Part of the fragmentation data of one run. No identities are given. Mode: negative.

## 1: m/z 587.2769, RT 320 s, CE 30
m/z, 相対強度 (%)
557.2565, 12
569.2623, 2
569.2827, 1
569.2975, 1
585.4166, 1
587.2752, 100

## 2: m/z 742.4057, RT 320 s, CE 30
m/z, 相対強度 (%)
556.9004, 2
698.3768, 15
698.4276, 1
742.4051, 100

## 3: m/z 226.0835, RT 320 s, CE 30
m/z, 相対強度 (%)
122.9913, 100

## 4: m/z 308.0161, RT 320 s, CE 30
m/z, 相対強度 (%)
66.9455, 47
86.0055, 80
98.0224, 86
114.0174, 92
122.0043, 32
134.0119, 100

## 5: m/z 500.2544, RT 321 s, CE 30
m/z, 相対強度 (%)
128.0385, 51
500.2495, 100

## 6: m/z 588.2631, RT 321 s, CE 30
m/z, 相対強度 (%)
558.2507, 16
570.2759, 25
588.2664, 100

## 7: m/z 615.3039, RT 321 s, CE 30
m/z, 相対強度 (%)
571.3046, 100

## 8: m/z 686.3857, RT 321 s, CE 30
m/z, 相対強度 (%)
642.3387, 2
642.3629, 33
686.3888, 100

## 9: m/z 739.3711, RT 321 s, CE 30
m/z, 相対強度 (%)
695.3604, 100
739.3696, 69

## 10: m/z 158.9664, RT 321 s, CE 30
m/z, 相対強度 (%)
59.0139, 100
60.9922, 15

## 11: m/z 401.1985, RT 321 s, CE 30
m/z, 相対強度 (%)
238.8521, 100
267.0840, 35

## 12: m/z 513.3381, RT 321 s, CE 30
m/z, 相対強度 (%)
116.9702, 16
513.3414, 100

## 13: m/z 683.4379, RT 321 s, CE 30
m/z, 相対強度 (%)
683.2795, 19
683.3671, 46
683.4024, 11
683.4431, 100

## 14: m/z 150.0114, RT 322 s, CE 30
m/z, 相対強度 (%)
66.0131, 100

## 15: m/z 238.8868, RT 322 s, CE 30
m/z, 相対強度 (%)
59.0151, 73
138.9317, 77
155.4565, 31
182.9245, 100

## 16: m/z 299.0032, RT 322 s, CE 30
m/z, 相対強度 (%)
59.0148, 100
59.9874, 9
98.9484, 48
100.9734, 38
102.9694, 12
154.9023, 7
154.9154, 10
156.9376, 10
157.0360, 36
198.8990, 37
200.8852, 20
201.0235, 38
236.8525, 9
236.8635, 41

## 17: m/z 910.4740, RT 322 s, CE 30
m/z, 相対強度 (%)
59.0144, 4
706.5770, 10
750.5902, 32
804.5573, 44
910.4713, 100

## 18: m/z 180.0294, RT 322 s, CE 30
m/z, 相対強度 (%)
109.0266, 100

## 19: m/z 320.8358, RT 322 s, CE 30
m/z, 相対強度 (%)
59.0158, 4
82.9747, 11
116.9467, 5
138.9292, 27
182.9180, 100
196.9172, 7
214.9225, 20
220.8810, 54

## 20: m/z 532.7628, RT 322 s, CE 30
m/z, 相対強度 (%)
236.8601, 100
238.8449, 28
238.8861, 76
334.8293, 41
334.8380, 33
336.8073, 99
378.7804, 17
408.7558, 9
408.7785, 91
476.7308, 49

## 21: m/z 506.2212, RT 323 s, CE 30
m/z, 相対強度 (%)
128.0329, 5
131.0459, 2
398.2079, 20
462.1974, 100
471.1743, 13

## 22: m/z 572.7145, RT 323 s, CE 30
m/z, 相対強度 (%)
160.9508, 27
320.8380, 8
374.7673, 100
376.7945, 33
430.7380, 54
474.7107, 19
474.7304, 75
474.7563, 28

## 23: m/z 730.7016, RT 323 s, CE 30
m/z, 相対強度 (%)
472.7308, 100
472.7524, 11
490.7783, 21
508.7422, 11
534.7469, 45
534.8086, 45
544.7033, 45
570.7234, 93
588.7162, 59

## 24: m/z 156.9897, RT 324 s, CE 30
m/z, 相対強度 (%)
59.0149, 100

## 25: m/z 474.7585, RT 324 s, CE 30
m/z, 相対強度 (%)
236.8399, 23
236.8559, 23
236.8672, 83
238.8525, 68
320.8297, 71
336.8054, 23
374.7752, 100
374.7850, 19

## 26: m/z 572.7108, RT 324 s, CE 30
m/z, 相対強度 (%)
116.9536, 21
236.8675, 15
374.7658, 100
374.8008, 9
376.7610, 14
376.7817, 42
430.7249, 15
430.7497, 20
474.7262, 16

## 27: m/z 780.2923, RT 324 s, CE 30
m/z, 相対強度 (%)
156.9934, 35
415.1459, 100
594.6699, 51
612.6984, 52

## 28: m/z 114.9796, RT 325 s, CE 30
m/z, 相対強度 (%)
59.0149, 100
75.9677, 2

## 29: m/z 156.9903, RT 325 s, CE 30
m/z, 相対強度 (%)
59.0143, 100

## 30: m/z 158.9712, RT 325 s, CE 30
m/z, 相対強度 (%)
59.0142, 100
60.9930, 13
61.0183, 1

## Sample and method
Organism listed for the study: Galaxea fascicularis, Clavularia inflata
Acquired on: ABI Sciex 6600 TripleTOF
Method: HILIC, negative mode
Material: whole coral holobiont
Treatment: control (27 °C)
Time: 72 h
Sample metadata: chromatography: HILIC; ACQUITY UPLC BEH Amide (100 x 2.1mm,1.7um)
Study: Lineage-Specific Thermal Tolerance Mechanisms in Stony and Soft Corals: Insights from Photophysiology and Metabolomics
